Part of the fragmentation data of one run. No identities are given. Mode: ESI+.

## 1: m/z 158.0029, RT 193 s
abundant [above 30% of base peak]: 106.9923 125.0027 128.9509
less abundant [10-30%]: 55.9352 78.9976 97.0081 135.9455
low abundance [below 10%]: 72.9378 73.9456 74.9381 76.9335 88.9690 89.9404 90.9482 107.9508 114.9718 115.9643 117.9353 117.9598 125.9612 130.0081 146.9614 153.9561

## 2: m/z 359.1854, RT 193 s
abundant [above 30% of base peak]: 137.0598 163.0754
less abundant [10-30%]: 131.0495 133.0649 175.0752 189.0909
low abundance [below 10%]: 103.0548 105.0702 123.0443 135.0808 138.0683 145.0647 151.0752 157.0650 174.0675 176.0804 188.0826 190.0948

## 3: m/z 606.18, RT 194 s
abundant [above 30% of base peak]: 313.0158 397.0740 398.0812 445.1308
less abundant [10-30%]: 137.0598 159.0417 208.9898 223.0055 350.0228 352.0390 353.0318 360.0283 365.0467 366.0547 367.0629 399.0891 407.1681 413.1049 429.1002
low abundance [below 10%]: 192.9952 314.0204 328.0391 346.0500 381.0770 384.0660 430.1067 431.1140 462.1335

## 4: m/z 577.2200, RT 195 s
abundant [above 30% of base peak]: 137.0598 159.0416 323.0687 354.1037 396.1151 414.1948 422.1299
less abundant [10-30%]: 160.0449 187.0184 220.0307 321.0710 337.1002 372.1145 386.1301 413.1904 450.1243
low abundance [below 10%]: 163.0753 203.1071 235.0542 239.0496 285.0704 322.0781 336.0926 353.0948 369.1274 401.1531 415.1975 440.1402

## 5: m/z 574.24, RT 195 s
abundant [above 30% of base peak]: 159.0417 407.1678
less abundant [10-30%]: 413.1935
low abundance [below 10%]: 139.0731 158.0551 160.0451 185.0421 245.1147 287.0550 288.0584 322.1030 393.1520 397.1625 408.1711 412.1860 423.1625 559.2164

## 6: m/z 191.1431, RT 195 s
abundant [above 30% of base peak]: 71.0498 105.0702 107.0858 109.1015 121.1014 131.0856 133.1012 135.0805 147.1169 173.1324 191.1430
less abundant [10-30%]: 61.0114 67.0549 69.0706 81.0703 85.0652 93.0702 95.0860 97.0652 105.9632 119.0859 121.0651 123.0807 135.1168 145.1013 149.0956 149.1326 150.9507

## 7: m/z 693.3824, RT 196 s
abundant [above 30% of base peak]: 530.3213 531.3277
less abundant [10-30%]: 279.1563 473.2834 635.3373 693.3830
low abundance [below 10%]: 60.0139 89.0602 107.9091 303.7324 311.3274 351.2128 371.2142 380.3317 442.2693 443.2725 449.0452 469.3831 469.8127 472.2786

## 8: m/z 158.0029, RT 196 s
abundant [above 30% of base peak]: 106.9922 125.0025 128.9507
less abundant [10-30%]: 55.9351 78.9975 97.0079 115.9642 135.9452
low abundance [below 10%]: 63.0027 72.9376 73.9455 74.9380 88.9688 89.9402 90.9480 107.9506 114.9717 117.9349 117.9596 125.9611 146.9612 153.9557

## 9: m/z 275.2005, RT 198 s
abundant [above 30% of base peak]: 81.0703 91.0546 93.0703 95.0859 105.0701 107.0857 119.0856 133.1011 145.1007 147.1169 275.2001
less abundant [10-30%]: 55.0549 67.0548 69.0705 79.0547 83.0858 107.0494 109.1015 121.1013 131.0852 135.1165 149.0958 159.1166 161.1322 163.1120 173.1329 257.1897
low abundance [below 10%]: 97.0650

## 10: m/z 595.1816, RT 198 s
abundant [above 30% of base peak]: 147.0438
less abundant [10-30%]: 209.0443 309.0744 337.0698
low abundance [below 10%]: 148.0472 159.1168 167.0349 179.0340 189.0547 233.0447 287.0917

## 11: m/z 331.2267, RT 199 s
abundant [above 30% of base peak]: 185.1323
less abundant [10-30%]: 97.0649 157.1008 171.1166 183.1169
low abundance [below 10%]: 69.0704 79.0547 81.0704 85.0651 93.0701 95.0858 105.0701 107.0862 119.0857 129.0912 133.1011 145.1010 147.1166 159.1169 186.1363 237.1636 281.1898

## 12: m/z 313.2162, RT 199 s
abundant [above 30% of base peak]: 119.0855 133.1011 145.1009 157.1006 171.1165 185.1324 223.1477 237.1631 263.1794
less abundant [10-30%]: 69.0703 81.0703 95.0862 107.0857 123.1169 143.0856 159.1163 169.1008 183.1161 195.1170 197.1323 207.1160 209.1320 221.1318 235.1478 239.1794 248.1549 313.2166
low abundance [below 10%]: 211.1481

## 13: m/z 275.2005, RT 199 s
abundant [above 30% of base peak]: 81.0703 91.0545 93.0701 95.0858 105.0701 107.0857 119.0856 133.1011 147.1168 275.2000
less abundant [10-30%]: 55.0549 67.0548 69.0704 79.0547 83.0859 109.1012 117.0698 120.0889 121.1011 131.0855 134.1044 135.0803 145.1010 148.1200 149.0958 159.1168 161.1324 163.1114

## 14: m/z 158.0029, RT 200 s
abundant [above 30% of base peak]: 97.0079 106.9921 125.0025
less abundant [10-30%]: 55.9351 78.9975 115.9642 128.9507 135.9452
low abundance [below 10%]: 72.9377 74.9380 88.9688 90.9480 107.9506 114.9718 117.9351 117.9596 125.9610 130.0078 131.0854 146.9611 153.9557 158.0027

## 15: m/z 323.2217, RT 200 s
abundant [above 30% of base peak]: 69.0705 81.0703 93.0702 95.0858 105.0701 107.0857 109.1014 119.0857 121.1013 123.1170 133.1010 135.1163 187.1483 257.1895 269.1903
less abundant [10-30%]: 79.0546 111.0806 125.0960 135.0804 137.0964 145.1009 147.1169 149.0958 159.1171 181.1222 185.1322 241.1947 287.2008

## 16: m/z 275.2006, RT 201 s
abundant [above 30% of base peak]: 81.0704 91.0546 93.0702 95.0858 105.0701 107.0858 119.0856 133.1011 147.1167 275.2001
less abundant [10-30%]: 55.0549 67.0548 69.0704 79.0547 83.0861 109.1013 117.0700 121.1013 131.0854 135.0805 135.1166 145.1011 149.0962 159.1165 161.1323 163.1115 173.1323 257.1899

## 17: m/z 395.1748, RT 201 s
abundant [above 30% of base peak]: 98.0967 311.1166
less abundant [10-30%]: 182.1536
low abundance [below 10%]: 96.0812 99.1001 312.1210 329.1970

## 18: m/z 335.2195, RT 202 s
abundant [above 30% of base peak]: 335.2188
less abundant [10-30%]: 317.2062
low abundance [below 10%]: 60.9420 81.0702 93.0703 95.0854 109.1018 119.0861 121.1012 124.0391 135.1162 255.1168

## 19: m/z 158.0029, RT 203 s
abundant [above 30% of base peak]: 97.0079 106.9922 125.0025
less abundant [10-30%]: 55.9351 78.9975 115.9642 128.9507 135.9452
low abundance [below 10%]: 72.9377 74.9380 88.9688 90.9480 107.9506 114.9717 116.0054 117.9348 117.9596 125.9610 146.9611 153.9557 158.0026

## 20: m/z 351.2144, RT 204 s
abundant [above 30% of base peak]: 351.2131
less abundant [10-30%]: 95.0858 195.0983 273.9253
low abundance [below 10%]: 67.0550 69.0702 81.0701 93.0704 99.0446 107.0857 116.0307 119.0857 123.1174 133.1013 137.0596 149.1317 161.0951 189.8721 263.9410 293.1609 333.1958

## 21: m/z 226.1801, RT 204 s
abundant [above 30% of base peak]: 69.0703 81.0703 83.0859 95.0858 97.1014 107.0856 121.1011 163.1476 180.1744 226.1791
less abundant [10-30%]: 55.0548 57.0704 67.0548 71.0494 71.0859 79.0544 93.0702 97.0649 100.0758 109.1012 110.0964 111.0805 114.0913 124.1122 125.0958 135.1165 138.1273 181.1580

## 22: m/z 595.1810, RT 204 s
abundant [above 30% of base peak]: 147.0439
less abundant [10-30%]: 179.0334 209.0435 309.0749 337.0691
low abundance [below 10%]: 73.0288 89.0601 167.0335 189.0551 191.0331 201.1269 268.9566

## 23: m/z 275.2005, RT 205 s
abundant [above 30% of base peak]: 67.0548 69.0703 79.0548 81.0702 91.0546 93.0702 95.0856 105.0700 107.0857 119.0853 131.0852 133.1010 145.1008 147.1165 159.1172 161.1325 275.2004
less abundant [10-30%]: 55.0548 79.0216 83.0858 107.0490 109.0649 109.1012 121.1010 135.0804 149.0955 163.1114 173.1318

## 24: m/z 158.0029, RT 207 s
abundant [above 30% of base peak]: 97.0079 106.9921 125.0025
less abundant [10-30%]: 55.9351 78.9975 115.9642 128.9507 135.9452
low abundance [below 10%]: 72.9376 73.9454 74.9380 88.9688 89.9401 90.9480 107.9506 114.9717 117.9595 125.9610 146.9611 153.9557

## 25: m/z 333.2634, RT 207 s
abundant [above 30% of base peak]: 81.0703 95.0858 109.1013
less abundant [10-30%]: 67.0548 69.0705 93.0700 97.0651 98.9753 105.0701 107.0854 109.0648 119.0855 121.1011 123.0445 123.1171 133.1018 135.0813 135.1168 137.0960 146.9961 151.1122 161.1325

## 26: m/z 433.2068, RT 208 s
abundant [above 30% of base peak]: 155.0701
less abundant [10-30%]: 111.0443 173.0807
low abundance [below 10%]: 55.0549 73.0291 83.0496 83.0860 101.0601 127.0754 129.0546 156.0736 217.1069

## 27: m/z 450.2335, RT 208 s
abundant [above 30% of base peak]: 155.0701
less abundant [10-30%]: 63.9489 111.0443 173.0807 217.1068
low abundance [below 10%]: 83.0495 83.0860 127.0755 156.0732 389.1800 433.2054

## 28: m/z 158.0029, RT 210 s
abundant [above 30% of base peak]: 106.9921 125.0024
less abundant [10-30%]: 55.9350 78.9974 97.0078 115.9641 128.9506 135.9451
low abundance [below 10%]: 72.9376 74.9380 88.9688 90.9480 107.9505 114.9715 117.9349 117.9595 125.9610 146.9610 153.9555

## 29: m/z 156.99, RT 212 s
abundant [above 30% of base peak]: 97.0079 106.9922 115.9642 125.0025
less abundant [10-30%]: 74.9380 78.9975
low abundance [below 10%]: 53.9398 61.0112 72.9377 92.9484 110.0713 113.9640 116.0052 126.9555 133.9502 133.9746 142.0777

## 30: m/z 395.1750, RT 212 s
abundant [above 30% of base peak]: 98.0966 311.1165
less abundant [10-30%]: 182.1536
low abundance [below 10%]: 57.0703 99.0998 312.1185

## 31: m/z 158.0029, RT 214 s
abundant [above 30% of base peak]: 106.9922 125.0025
less abundant [10-30%]: 55.9351 78.9975 97.0079 115.9642 128.9508 135.9453
low abundance [below 10%]: 72.9377 74.9380 76.9335 88.9688 90.9480 107.9506 114.9717 117.9348 117.9596 125.9610 133.9745 146.9612 153.9557

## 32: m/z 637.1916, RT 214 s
abundant [above 30% of base peak]: 147.0439
less abundant [10-30%]: 209.0442 309.0754 337.0700
low abundance [below 10%]: 119.0492 148.0470 167.0335 189.0535 233.0443 275.0539 287.0907 355.0815

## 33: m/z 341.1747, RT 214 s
abundant [above 30% of base peak]: 133.0647 137.0596 151.0752 177.0908
less abundant [10-30%]: 121.0647 147.0802 163.0755 165.0909 326.1498
low abundance [below 10%]: 55.0548 67.0548 69.0704 79.0215 81.0703 95.0856 105.0699 107.0856 109.0656 109.1013 131.0491 134.9559 136.0518 149.0964 152.0785 189.0895 191.1071 220.9064 278.1291

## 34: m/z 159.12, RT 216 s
abundant [above 30% of base peak]: 55.9351 128.9508 135.9453
less abundant [10-30%]: 72.9377 88.9688 90.9481 97.0080 106.9922 107.9507 114.9717 117.9596 125.0026 146.9612 153.9558 159.1167
low abundance [below 10%]: 70.9585 73.9454 76.9335 78.9975 89.9402 105.9348 107.9956 113.9639 117.0700 117.9350 125.9610 131.0856 135.9691

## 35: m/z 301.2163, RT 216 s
abundant [above 30% of base peak]: 145.1010 159.1168
less abundant [10-30%]: 62.0191 107.0858 119.0858 171.1167 225.1638
low abundance [below 10%]: 67.0546 69.0703 81.0706 93.0705 95.0858 111.0803 121.1018 133.1017 157.1011 161.9433 169.1019 185.1322 197.1321 199.1480 206.8868 209.1321 223.1468 223.9440 240.2316 265.1945 283.2068

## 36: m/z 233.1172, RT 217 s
abundant [above 30% of base peak]: 141.0697 143.0856 171.0804 174.0673 175.0753 186.0671 188.0832 189.0906 201.0909 203.1066
less abundant [10-30%]: 131.0856 133.1012 145.1012 151.0753 157.0648 159.1171 169.0646 173.0961 173.1323
low abundance [below 10%]: 95.0859 105.0703 128.0622 131.0490 159.0813 160.0519 163.0755 175.1110 187.1483

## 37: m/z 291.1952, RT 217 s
abundant [above 30% of base peak]: 55.0550 67.0548 79.0548 81.0704 83.0861 91.0544 93.0702 95.0497 95.0858 97.1015 105.0701 107.0858 109.0650 109.1013 117.0700 119.0855 121.0648 121.1011 123.0804 125.0962 131.0855 135.0807 145.1012 147.0801 149.0958 273.1844 291.1945
less abundant [10-30%]: 69.0340

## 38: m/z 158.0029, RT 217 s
abundant [above 30% of base peak]: 106.9922 125.0025
less abundant [10-30%]: 55.9351 78.9975 97.0079 115.9642 128.9507 135.9452
low abundance [below 10%]: 72.9376 73.9454 74.9380 76.9335 88.9688 90.9481 107.9506 114.9716 117.9348 117.9596 125.9612 133.9746 146.9612 153.9557

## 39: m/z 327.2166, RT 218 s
abundant [above 30% of base peak]: 83.0860 97.1015 123.0805 125.0961
less abundant [10-30%]: 55.0548 67.0548 69.0340 79.0547 81.0703 93.0703 95.0495 95.0858 107.0857 119.0857 121.1012 135.0804 137.0597 145.1014 163.0747 165.0906 171.1014 189.1116 273.1844
low abundance [below 10%]: 91.0544 123.1168 133.0645 133.1010 137.0960

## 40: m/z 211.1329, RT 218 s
abundant [above 30% of base peak]: 81.0339 81.0703 83.0496 83.0859 95.0495
less abundant [10-30%]: 55.0549 67.0548 79.0547 91.0546 93.0703 95.0858 97.1015 105.0701 107.0857 119.0856 129.0699 131.0854 133.1011 147.1167 157.1011 175.1116 193.1221
low abundance [below 10%]: 69.0340 69.0704 107.0492 111.0807 121.1012 149.0958

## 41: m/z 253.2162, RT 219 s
abundant [above 30% of base peak]: 55.0550 67.0549 69.0705 81.0704 83.0860 93.0703 95.0859 97.1015 107.0858 109.1014 121.1013 133.1012 135.1168
less abundant [10-30%]: 57.0706 79.0547 91.0545 97.0651 99.0807 105.0701 111.0807 111.1171 119.0856 123.1169 139.1116 147.1169 149.1326 161.1322 217.1956

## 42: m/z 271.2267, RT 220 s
abundant [above 30% of base peak]: 55.0549 67.0546 69.0704 81.0703 83.0861 93.0700 95.0857 97.1015 107.0856 109.1013 111.1170 121.1010 133.1012 135.1165 147.1168 161.1323
less abundant [10-30%]: 57.0705 97.0652 105.0703 119.0856 123.1170 175.1484 217.1952
low abundance [below 10%]: 71.0860 79.0548 125.0961 139.1121 145.1014

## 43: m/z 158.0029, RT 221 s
abundant [above 30% of base peak]: 97.0080 106.9923 125.0027
less abundant [10-30%]: 55.9351 78.9976 115.9644 128.9509 135.9454
low abundance [below 10%]: 72.9377 74.9381 76.9335 88.9690 90.9481 107.9508 114.9718 117.9597 125.9612 133.9745 146.9614 153.9559

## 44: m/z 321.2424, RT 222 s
abundant [above 30% of base peak]: 137.0961 151.1118
less abundant [10-30%]: 107.0858 121.1013 135.1169 147.1168
low abundance [below 10%]: 81.0704 93.0703 95.0858 105.0702 109.1015 119.0858 123.1171 133.1013 145.1009 152.1150 159.1174 163.1118 165.1274 199.1479 201.1635 215.1795 227.1796 255.2114 273.2217 285.2217 303.2318 321.2426

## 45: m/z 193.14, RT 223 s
abundant [above 30% of base peak]: 119.0494
less abundant [10-30%]: 120.0526 193.1417
low abundance [below 10%]: 72.0450 100.0760

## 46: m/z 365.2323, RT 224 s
abundant [above 30% of base peak]: 55.0549 57.0343 67.0549 79.0547 81.0704 83.0859 91.0548 93.0702 95.0860 97.1018 105.0703 107.0860 109.0651 109.1013 117.0703 119.0857 125.0965 131.0856 133.1015 135.0806 143.0853 145.1014 147.0805 157.1010 159.1167 161.0963 271.0626 273.1855

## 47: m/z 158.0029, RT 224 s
abundant [above 30% of base peak]: 106.9923 125.0027
less abundant [10-30%]: 55.9351 78.9976 97.0080 115.9643 128.9509 135.9453
low abundance [below 10%]: 63.0027 72.9377 74.9381 76.9336 88.9690 90.9481 107.9508 114.9718 117.9350 117.9597 133.9746 146.9613 153.9560

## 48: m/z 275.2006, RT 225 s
abundant [above 30% of base peak]: 275.2005
less abundant [10-30%]: 81.0704 91.0547 93.0702 95.0859 105.0702 107.0858 119.0857 133.1012 145.1013 147.1168
low abundance [below 10%]: 55.0549 67.0547 69.0705 79.0549 83.0496 83.0859 97.0650 121.1012 131.0853 135.0805 135.1169 149.0964 159.1169 161.1326 163.1116 173.1324 177.1277

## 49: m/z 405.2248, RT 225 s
abundant [above 30% of base peak]: 405.2234
low abundance [below 10%]: 93.0702 120.9183 145.1011 151.9748 158.9712 181.0227 223.1104 300.8749

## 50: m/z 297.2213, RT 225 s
abundant [above 30% of base peak]: 107.0858 145.1012 159.1168 171.1167 209.1324 223.1480 265.1947
less abundant [10-30%]: 79.0548 93.0702 95.0859 109.1014 119.0858 157.1010 169.1012 173.1324 183.1168 185.1324 195.1169 197.1324 237.1633
low abundance [below 10%]: 71.0498 81.0704 121.1012 133.1013 194.1090 210.1390 224.1521 225.1633

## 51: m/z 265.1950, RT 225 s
abundant [above 30% of base peak]: 145.1012 195.1168 209.1324 223.1480 265.1949
less abundant [10-30%]: 95.0859 107.0858 109.1015 119.0857 133.1012 157.1012 159.1168 169.1011 171.1167 183.1168 197.1325 208.1247 210.1386 224.1520 237.1634 250.1717
low abundance [below 10%]: 81.0704 93.0703 121.1014 181.1014 185.1319 194.1087 236.1555

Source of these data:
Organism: Euphorbiaceae
Acquired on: Q-Exactive Plus
Preparation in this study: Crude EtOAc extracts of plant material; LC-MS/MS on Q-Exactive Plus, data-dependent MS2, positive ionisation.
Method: Q-Exactive Plus, ddMS2, positive mode
Setting: New Caledonia
Material: plant crude extract
Extract: ethyl acetate
Project: New Caledonian Euphorbiaceae part2
Accession: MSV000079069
